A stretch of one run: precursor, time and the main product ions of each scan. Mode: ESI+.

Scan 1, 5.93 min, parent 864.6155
mz[184.072]=0.076 mz[604.538]=0.059 mz[679.557]=0.507 mz[806.570]=1.000

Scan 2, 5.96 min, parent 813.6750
mz[341.305]=0.084 mz[342.308]=0.075 mz[627.534]=0.168 mz[628.536]=1.000

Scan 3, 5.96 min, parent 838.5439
mz[651.535]=0.052 mz[652.540]=0.070 mz[653.546]=1.000 mz[697.518]=0.336 mz[838.551]=0.912

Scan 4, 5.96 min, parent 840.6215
mz[184.073]=0.133 mz[651.534]=0.403 mz[653.548]=0.142 mz[654.553]=0.168 mz[655.556]=0.922 mz[699.522]=0.421 mz[782.570]=1.000 mz[823.546]=0.067

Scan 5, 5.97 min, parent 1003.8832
mz[184.068]=0.043 mz[706.536]=1.000

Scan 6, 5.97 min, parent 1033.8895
mz[184.077]=0.065 mz[706.463]=0.043 mz[706.529]=1.000 mz[1033.881]=0.103

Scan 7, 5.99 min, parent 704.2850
mz[184.073]=1.000 mz[185.075]=0.144

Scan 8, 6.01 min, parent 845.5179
mz[184.073]=1.000 mz[195.002]=0.513 mz[563.535]=0.311 mz[563.561]=0.171 mz[577.524]=0.464 mz[628.544]=0.197 mz[651.522]=0.418 mz[660.622]=0.253 mz[673.507]=0.778 mz[673.547]=0.442 mz[786.433]=0.239 mz[786.466]=0.439 mz[787.599]=0.331 mz[827.670]=0.340

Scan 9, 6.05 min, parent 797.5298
mz[184.070]=0.916 mz[184.083]=0.344 mz[194.990]=0.471 mz[361.269]=0.321 mz[389.306]=0.500 mz[390.315]=1.000 mz[436.266]=0.529 mz[437.239]=0.176 mz[625.531]=0.633 mz[656.495]=0.865

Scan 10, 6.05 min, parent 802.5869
mz[184.072]=0.089 mz[603.536]=0.365 mz[617.551]=0.079 mz[619.465]=0.037 mz[630.534]=0.038 mz[647.519]=0.043 mz[744.560]=0.374 mz[744.620]=0.031 mz[749.467]=0.021 mz[802.588]=1.000

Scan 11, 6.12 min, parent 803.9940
mz[184.069]=0.142 mz[184.079]=0.261 mz[413.275]=0.259 mz[604.527]=0.203 mz[604.562]=0.121 mz[618.548]=1.000 mz[619.565]=0.089 mz[717.576]=0.156 mz[782.561]=0.181 mz[783.534]=0.125 mz[783.564]=0.256 mz[783.593]=0.100 mz[784.528]=0.075 mz[784.568]=0.075

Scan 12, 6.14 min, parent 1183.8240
mz[184.076]=0.024 mz[732.534]=0.036 mz[732.563]=0.072 mz[754.511]=0.045 mz[754.545]=0.052 mz[755.527]=0.044 mz[806.557]=0.092 mz[806.593]=0.040 mz[807.566]=0.046 mz[828.552]=0.217 mz[828.602]=0.021 mz[829.565]=0.106 mz[829.608]=0.024 mz[1183.826]=1.000

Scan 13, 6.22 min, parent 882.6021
mz[184.073]=0.112 mz[605.549]=0.201 mz[782.564]=0.032 mz[832.593]=0.010 mz[865.578]=0.035 mz[882.597]=1.000

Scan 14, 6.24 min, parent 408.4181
mz[83.053]=0.018 mz[149.023]=0.439 mz[167.034]=0.067 mz[326.341]=0.145 mz[326.363]=0.018 mz[378.268]=0.038 mz[391.288]=0.226 mz[391.336]=0.019 mz[408.419]=1.000

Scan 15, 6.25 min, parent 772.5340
mz[336.293]=0.033 mz[339.288]=0.225 mz[385.274]=0.185 mz[388.262]=0.079 mz[434.270]=0.023 mz[506.276]=0.010 mz[508.284]=0.016 mz[587.545]=0.025 mz[623.508]=0.017 mz[631.509]=0.047 mz[754.531]=0.009 mz[772.535]=1.000

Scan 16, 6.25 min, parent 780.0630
mz[184.072]=0.310 mz[185.074]=0.075 mz[575.502]=0.166 mz[597.492]=0.681 mz[624.498]=0.330 mz[721.473]=0.778 mz[721.529]=0.165 mz[721.581]=0.074 mz[758.570]=0.886 mz[759.544]=0.086 mz[759.576]=1.000 mz[760.560]=0.328 mz[760.599]=0.357 mz[778.077]=0.077

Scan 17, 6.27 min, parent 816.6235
mz[184.073]=0.117 mz[631.551]=0.087 mz[758.568]=1.000 mz[816.615]=0.284

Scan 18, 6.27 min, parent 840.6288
mz[655.563]=0.096 mz[699.534]=1.000 mz[782.569]=0.175

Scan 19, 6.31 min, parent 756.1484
mz[184.072]=1.000 mz[264.257]=0.051 mz[572.455]=0.112 mz[576.578]=0.187 mz[583.531]=0.057 mz[627.527]=0.078 mz[696.459]=0.062 mz[696.480]=0.062 mz[697.485]=0.082 mz[721.525]=0.063 mz[731.605]=0.084 mz[738.626]=0.254 mz[739.504]=0.064

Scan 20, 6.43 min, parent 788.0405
mz[124.999]=0.063 mz[184.073]=1.000 mz[185.075]=0.375 mz[186.077]=0.285 mz[187.080]=0.041 mz[603.537]=0.830

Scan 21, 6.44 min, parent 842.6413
mz[184.072]=0.110 mz[657.572]=0.136 mz[784.584]=1.000

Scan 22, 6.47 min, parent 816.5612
mz[184.073]=0.043 mz[631.565]=0.401 mz[675.533]=0.773 mz[758.570]=0.048 mz[816.563]=1.000

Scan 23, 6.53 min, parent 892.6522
mz[184.073]=0.077 mz[632.591]=0.048 mz[632.631]=0.060 mz[650.629]=0.089 mz[707.596]=0.428 mz[794.646]=0.101 mz[812.676]=0.105 mz[834.598]=1.000

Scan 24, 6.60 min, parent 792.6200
mz[184.073]=0.620 mz[365.305]=0.055 mz[605.551]=0.122 mz[606.551]=0.194 mz[607.557]=0.917 mz[651.534]=0.940 mz[734.569]=1.000

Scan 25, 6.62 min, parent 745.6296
mz[184.073]=0.465 mz[185.076]=0.062 mz[264.269]=0.092 mz[265.271]=0.069 mz[535.528]=0.045 mz[546.525]=0.050 mz[547.526]=0.266 mz[564.534]=0.054 mz[565.539]=0.302 mz[727.591]=1.000

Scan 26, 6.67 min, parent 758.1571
mz[184.072]=1.000

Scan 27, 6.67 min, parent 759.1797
mz[184.072]=1.000 mz[185.074]=0.135 mz[756.551]=0.047

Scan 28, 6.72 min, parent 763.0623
mz[125.000]=0.044 mz[184.073]=1.000 mz[185.076]=0.297 mz[186.077]=0.131

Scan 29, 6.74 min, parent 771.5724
mz[184.073]=0.233 mz[262.253]=0.082 mz[263.256]=0.055 mz[561.550]=0.042 mz[572.544]=0.049 mz[573.543]=0.242 mz[590.554]=0.060 mz[591.554]=0.290 mz[630.546]=0.094 mz[753.608]=1.000 mz[760.585]=0.209

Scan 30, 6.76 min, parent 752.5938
mz[361.274]=0.551 mz[362.278]=0.891 mz[363.280]=0.587 mz[388.293]=0.061 mz[390.276]=0.421 mz[391.280]=0.632 mz[392.282]=0.387 mz[485.285]=0.080 mz[486.287]=0.083 mz[572.542]=0.101 mz[609.522]=0.060 mz[610.527]=0.121 mz[611.532]=1.000 mz[734.538]=0.095

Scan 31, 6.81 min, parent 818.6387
mz[184.072]=0.115 mz[677.548]=0.192 mz[760.585]=1.000

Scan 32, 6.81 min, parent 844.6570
mz[184.071]=0.111 mz[703.564]=0.071 mz[786.600]=1.000 mz[844.651]=0.296

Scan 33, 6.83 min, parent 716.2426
mz[575.475]=0.488 mz[575.523]=1.000

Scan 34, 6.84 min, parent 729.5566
mz[264.268]=0.145 mz[265.272]=0.103 mz[339.284]=0.057 mz[340.292]=0.088 mz[341.296]=0.081 mz[342.298]=0.037 mz[389.264]=0.035 mz[390.264]=0.051 mz[531.529]=0.064 mz[548.537]=0.043 mz[549.543]=0.278 mz[588.538]=0.215 mz[711.596]=0.768 mz[729.559]=1.000

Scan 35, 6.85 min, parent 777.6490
mz[184.073]=1.000 mz[361.275]=0.196 mz[362.277]=0.218 mz[387.288]=0.611 mz[388.291]=0.782 mz[389.307]=0.073 mz[390.278]=0.403 mz[391.280]=0.268 mz[416.290]=0.153 mz[417.295]=0.171 mz[511.306]=0.062 mz[592.573]=0.237 mz[636.538]=0.758 mz[759.545]=0.050

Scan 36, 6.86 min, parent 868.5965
mz[184.073]=0.092 mz[683.592]=0.206 mz[810.600]=1.000

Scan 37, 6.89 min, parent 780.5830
mz[184.072]=0.038 mz[262.256]=0.013 mz[264.270]=0.026 mz[582.557]=0.026 mz[600.571]=0.092 mz[605.530]=0.014 mz[605.554]=0.019 mz[608.563]=0.037 mz[618.582]=0.014 mz[638.563]=0.021 mz[639.547]=0.199 mz[639.582]=0.032 mz[762.622]=0.190 mz[780.581]=1.000

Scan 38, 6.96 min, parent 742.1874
mz[184.077]=0.266 mz[287.232]=0.221 mz[341.311]=0.121 mz[364.278]=0.125 mz[559.503]=0.579 mz[601.509]=0.240 mz[601.522]=0.480 mz[601.557]=0.320 mz[603.537]=0.481 mz[627.515]=0.409 mz[627.553]=0.409 mz[683.496]=1.000 mz[683.509]=0.640 mz[724.597]=0.264

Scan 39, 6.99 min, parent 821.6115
mz[184.073]=0.052 mz[634.583]=0.038 mz[635.588]=0.029 mz[636.591]=0.122 mz[679.568]=0.045 mz[680.569]=0.537 mz[763.591]=0.023 mz[821.601]=1.000

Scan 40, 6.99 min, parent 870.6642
mz[184.073]=0.107 mz[685.612]=0.175 mz[812.618]=1.000 mz[870.654]=0.590

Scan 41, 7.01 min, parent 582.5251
mz[285.242]=0.525 mz[311.257]=0.196 mz[337.273]=0.509 mz[547.470]=1.000 mz[565.476]=0.083

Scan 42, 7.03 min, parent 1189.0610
mz[289.149]=0.072 mz[614.331]=0.051 mz[937.107]=0.056 mz[1050.204]=0.067 mz[1087.663]=0.057 mz[1120.358]=0.272 mz[1120.690]=0.291 mz[1123.729]=0.052 mz[1173.256]=0.102 mz[1177.712]=0.118 mz[1178.030]=0.059 mz[1183.385]=0.922 mz[1183.721]=1.000 mz[1189.060]=0.098

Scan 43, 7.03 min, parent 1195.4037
mz[994.138]=0.054 mz[1088.012]=0.045 mz[1120.693]=0.042 mz[1121.031]=0.275 mz[1121.363]=0.090 mz[1173.771]=0.043 mz[1178.371]=0.044 mz[1178.728]=0.074 mz[1183.714]=0.085 mz[1184.055]=1.000 mz[1184.391]=0.477 mz[1189.728]=0.112 mz[1190.069]=0.050 mz[1195.402]=0.070

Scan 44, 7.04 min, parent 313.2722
mz[57.073]=0.019 mz[69.070]=0.008 mz[71.088]=0.011 mz[85.104]=0.015 mz[91.056]=0.112 mz[109.099]=0.011 mz[149.025]=0.167 mz[170.114]=0.018 mz[205.086]=0.038 mz[239.063]=0.022 mz[239.232]=0.014 mz[257.239]=0.007 mz[257.251]=0.028 mz[313.274]=1.000

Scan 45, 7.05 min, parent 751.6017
mz[313.275]=0.210 mz[314.275]=0.336 mz[315.278]=0.248 mz[316.286]=0.077 mz[361.276]=0.113 mz[362.274]=0.145 mz[390.279]=0.149 mz[391.284]=0.139 mz[552.502]=0.230 mz[553.514]=0.324 mz[554.512]=0.417 mz[610.521]=0.145 mz[610.549]=0.096 mz[751.601]=1.000

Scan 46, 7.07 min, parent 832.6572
mz[184.072]=0.134 mz[774.600]=1.000

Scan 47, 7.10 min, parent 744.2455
mz[184.073]=0.172 mz[603.535]=1.000

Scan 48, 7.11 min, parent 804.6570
mz[184.073]=0.141 mz[619.570]=0.070 mz[746.599]=1.000 mz[804.653]=0.373

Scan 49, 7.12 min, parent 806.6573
mz[184.073]=0.118 mz[262.252]=0.116 mz[264.266]=0.049 mz[608.575]=0.084 mz[626.584]=0.322 mz[665.548]=0.643 mz[748.611]=0.183 mz[788.632]=1.000

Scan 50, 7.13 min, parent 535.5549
mz[252.268]=0.089 mz[253.271]=0.086 mz[264.269]=0.978 mz[265.272]=1.000 mz[282.280]=0.135 mz[283.283]=0.137 mz[505.516]=0.075 mz[517.516]=0.263

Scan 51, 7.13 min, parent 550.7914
mz[264.270]=0.469 mz[532.525]=0.333 mz[533.548]=0.111 mz[534.522]=1.000

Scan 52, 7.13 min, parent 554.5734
mz[264.269]=0.236 mz[265.273]=0.369 mz[266.276]=0.203 mz[283.284]=0.046 mz[518.521]=0.117 mz[536.531]=1.000

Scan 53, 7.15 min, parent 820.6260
mz[184.073]=0.156 mz[679.566]=0.081 mz[762.602]=1.000 mz[820.629]=0.641

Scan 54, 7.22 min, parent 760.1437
mz[184.073]=1.000

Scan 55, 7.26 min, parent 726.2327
mz[337.274]=0.412 mz[337.287]=0.165 mz[339.286]=1.000 mz[339.306]=0.413 mz[388.242]=0.265 mz[388.265]=0.690 mz[390.263]=0.106 mz[390.277]=0.089 mz[579.540]=0.583 mz[584.557]=0.108 mz[585.510]=0.478 mz[585.541]=0.065 mz[683.497]=0.422 mz[683.534]=0.211

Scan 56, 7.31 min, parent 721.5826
mz[579.535]=0.103 mz[580.537]=1.000

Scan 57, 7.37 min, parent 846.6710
mz[184.073]=0.103 mz[661.611]=0.341 mz[788.615]=1.000

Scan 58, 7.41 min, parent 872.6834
mz[687.629]=1.000 mz[814.631]=0.142

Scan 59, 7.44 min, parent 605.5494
mz[95.089]=0.009 mz[271.200]=0.012 mz[326.379]=0.146 mz[327.380]=0.197 mz[335.171]=0.008 mz[605.551]=1.000

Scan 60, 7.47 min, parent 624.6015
mz[59.063]=0.072 mz[236.233]=0.016 mz[250.246]=0.018 mz[264.268]=0.071 mz[353.268]=0.015 mz[379.285]=0.015 mz[548.557]=0.024 mz[566.545]=0.029 mz[576.567]=0.071 mz[588.575]=0.113 mz[606.581]=0.345 mz[624.603]=1.000

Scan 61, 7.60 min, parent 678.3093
mz[339.290]=0.243 mz[580.549]=0.238 mz[663.446]=1.000 mz[663.481]=0.637

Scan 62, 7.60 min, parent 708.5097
mz[439.204]=0.042 mz[495.264]=0.159 mz[551.325]=0.179 mz[607.388]=0.302 mz[663.452]=0.603 mz[708.508]=1.000

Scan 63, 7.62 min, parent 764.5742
mz[101.109]=0.011 mz[102.128]=0.156 mz[184.073]=0.015 mz[495.265]=0.037 mz[551.329]=0.044 mz[607.391]=0.088 mz[663.453]=0.272 mz[764.575]=1.000

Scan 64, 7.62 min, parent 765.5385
mz[102.129]=0.473 mz[103.088]=0.049 mz[103.133]=0.086 mz[495.263]=0.069 mz[496.267]=0.113 mz[551.329]=0.113 mz[552.331]=0.171 mz[607.393]=0.096 mz[608.396]=0.300 mz[663.449]=0.121 mz[664.459]=1.000

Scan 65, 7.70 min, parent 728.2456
mz[339.289]=1.000 mz[390.276]=0.526 mz[392.290]=0.060 mz[587.537]=0.345 mz[710.578]=0.156

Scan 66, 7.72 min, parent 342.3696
mz[254.284]=0.136 mz[256.304]=0.037 mz[272.301]=0.129 mz[282.309]=0.023 mz[282.319]=0.008 mz[301.129]=0.016 mz[301.145]=0.127 mz[342.374]=1.000

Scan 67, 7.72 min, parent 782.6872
mz[252.268]=0.074 mz[264.268]=0.468 mz[282.279]=0.041 mz[356.351]=0.053 mz[590.586]=0.153 mz[602.586]=1.000 mz[604.601]=0.208 mz[620.596]=0.380 mz[641.585]=0.169

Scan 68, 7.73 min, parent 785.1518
mz[184.076]=0.075 mz[264.269]=0.404 mz[265.272]=0.442 mz[266.279]=0.173 mz[591.604]=0.104 mz[592.598]=0.089 mz[602.596]=0.119 mz[603.594]=0.313 mz[604.599]=1.000 mz[605.598]=0.211 mz[606.608]=0.137 mz[621.608]=0.099 mz[622.611]=0.472 mz[623.607]=0.131

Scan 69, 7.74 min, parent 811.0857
mz[184.074]=0.103 mz[264.267]=0.241 mz[265.272]=0.254 mz[266.275]=0.069 mz[602.592]=0.098 mz[618.597]=0.071 mz[627.586]=0.360 mz[628.609]=0.087 mz[629.598]=0.134 mz[630.613]=1.000 mz[631.615]=0.070 mz[632.622]=0.075 mz[648.628]=0.832 mz[751.580]=0.478

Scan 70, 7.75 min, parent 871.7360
mz[184.073]=0.161 mz[813.683]=1.000 mz[871.731]=0.162

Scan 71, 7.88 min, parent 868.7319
mz[59.063]=0.025 mz[264.268]=0.032 mz[612.603]=0.031 mz[630.617]=0.125 mz[648.628]=0.018 mz[792.670]=0.275 mz[810.682]=0.085 mz[868.732]=1.000

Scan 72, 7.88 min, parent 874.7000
mz[689.643]=1.000 mz[816.649]=0.285

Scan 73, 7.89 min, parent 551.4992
mz[57.074]=0.005 mz[95.084]=0.015 mz[239.234]=0.020 mz[495.243]=0.015 mz[495.288]=0.013 mz[551.507]=1.000

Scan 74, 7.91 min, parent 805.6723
mz[184.073]=0.048 mz[606.599]=0.019 mz[622.612]=0.030 mz[623.595]=0.028 mz[623.626]=0.071 mz[624.615]=0.116 mz[625.624]=0.300 mz[640.617]=0.029 mz[641.627]=0.176 mz[642.630]=0.203 mz[643.636]=0.441 mz[805.681]=1.000

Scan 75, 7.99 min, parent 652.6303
mz[59.063]=0.059 mz[252.272]=0.050 mz[264.269]=0.195 mz[355.288]=0.074 mz[379.285]=0.077 mz[381.297]=0.048 mz[407.319]=0.040 mz[547.476]=0.060 mz[575.499]=0.078 mz[604.602]=0.053 mz[616.603]=0.154 mz[634.612]=0.790 mz[652.634]=1.000

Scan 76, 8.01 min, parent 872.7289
mz[184.072]=0.024 mz[652.660]=0.040 mz[687.626]=0.539 mz[814.691]=0.057 mz[872.734]=1.000

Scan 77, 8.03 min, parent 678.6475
mz[59.064]=0.081 mz[133.092]=0.043 mz[247.200]=0.051 mz[291.231]=0.027 mz[341.319]=0.074 mz[381.300]=0.073 mz[563.533]=0.025 mz[577.582]=0.039 mz[580.539]=0.201 mz[642.608]=0.109 mz[660.634]=0.062 mz[661.459]=0.138 mz[661.558]=0.014 mz[678.647]=1.000

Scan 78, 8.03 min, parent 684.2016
mz[147.067]=0.011 mz[207.032]=0.021 mz[221.084]=0.045 mz[266.998]=0.019 mz[281.052]=0.029 mz[295.105]=0.013 mz[341.017]=0.162 mz[355.070]=0.098 mz[400.989]=0.016 mz[429.088]=0.249 mz[684.202]=1.000

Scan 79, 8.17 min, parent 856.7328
mz[184.073]=0.679 mz[264.271]=0.096 mz[618.617]=0.121 mz[646.644]=0.070 mz[658.645]=0.214 mz[659.599]=0.050 mz[675.660]=0.057 mz[676.643]=0.150 mz[780.671]=0.328 mz[796.551]=0.078 mz[798.681]=0.069 mz[838.698]=1.000

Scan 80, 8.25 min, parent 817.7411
mz[184.073]=1.000 mz[185.076]=0.364 mz[186.077]=0.128 mz[799.693]=0.092 mz[815.092]=0.051

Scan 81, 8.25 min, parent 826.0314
mz[262.251]=0.101 mz[262.264]=0.042 mz[263.256]=0.063 mz[264.274]=0.041 mz[627.618]=0.139 mz[644.633]=0.079 mz[645.635]=0.261 mz[766.600]=0.094 mz[807.687]=1.000

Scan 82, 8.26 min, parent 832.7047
mz[184.072]=0.205 mz[185.075]=0.048 mz[264.263]=0.051 mz[265.266]=0.081 mz[632.635]=0.068 mz[634.624]=0.114 mz[647.595]=0.130 mz[650.643]=0.091 mz[651.635]=0.075 mz[652.619]=0.066 mz[652.648]=0.155 mz[689.643]=0.354 mz[812.686]=0.050 mz[814.697]=1.000

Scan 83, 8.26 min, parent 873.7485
mz[184.073]=0.150 mz[688.628]=0.073 mz[815.698]=1.000 mz[873.742]=0.274

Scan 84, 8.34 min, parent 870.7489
mz[59.063]=0.089 mz[184.072]=1.000 mz[264.267]=0.100 mz[614.620]=0.101 mz[632.631]=0.391 mz[650.640]=0.066 mz[794.683]=0.947 mz[812.692]=0.305 mz[867.910]=0.112

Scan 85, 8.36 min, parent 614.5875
mz[264.269]=0.163 mz[313.274]=0.452 mz[327.287]=0.070 mz[341.303]=0.470 mz[579.533]=1.000 mz[597.543]=0.071

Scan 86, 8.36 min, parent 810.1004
mz[184.078]=0.380 mz[264.266]=1.000 mz[392.288]=0.240 mz[419.336]=0.272 mz[419.357]=0.796 mz[612.631]=0.359 mz[630.589]=0.299 mz[630.621]=0.959 mz[631.615]=0.243 mz[632.633]=0.304 mz[648.623]=0.739 mz[669.626]=0.782 mz[792.666]=0.851 mz[794.659]=0.205

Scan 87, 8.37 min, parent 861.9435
mz[354.409]=1.000 mz[508.542]=0.043 mz[676.633]=0.256 mz[826.706]=0.064 mz[844.715]=0.101 mz[861.944]=0.196

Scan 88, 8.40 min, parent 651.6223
mz[264.268]=0.202 mz[265.272]=0.174 mz[615.625]=0.096 mz[633.631]=1.000

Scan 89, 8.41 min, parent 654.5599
mz[355.284]=0.135 mz[381.298]=0.363 mz[383.317]=0.167 mz[409.334]=0.077 mz[549.484]=0.281 mz[577.510]=0.067 mz[581.223]=0.022 mz[581.246]=0.035 mz[618.614]=0.043 mz[619.573]=0.026 mz[636.627]=0.238 mz[637.310]=0.108 mz[637.533]=0.026 mz[654.561]=1.000

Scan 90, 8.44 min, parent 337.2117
mz[59.064]=0.974 mz[254.178]=0.073 mz[279.090]=0.183 mz[337.208]=1.000

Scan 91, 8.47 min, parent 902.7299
mz[184.073]=0.085 mz[652.657]=0.045 mz[717.672]=0.102 mz[814.715]=0.040 mz[844.676]=1.000 mz[902.727]=0.468

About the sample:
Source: Mus musculus
Study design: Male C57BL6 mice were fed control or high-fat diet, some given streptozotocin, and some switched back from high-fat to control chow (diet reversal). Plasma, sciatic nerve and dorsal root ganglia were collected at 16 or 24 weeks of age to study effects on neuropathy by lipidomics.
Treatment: high-fat diet plus streptozotocin
Material: dorsal root ganglia
Strain: C57BL/6
Time: 16 weeks of age
Study: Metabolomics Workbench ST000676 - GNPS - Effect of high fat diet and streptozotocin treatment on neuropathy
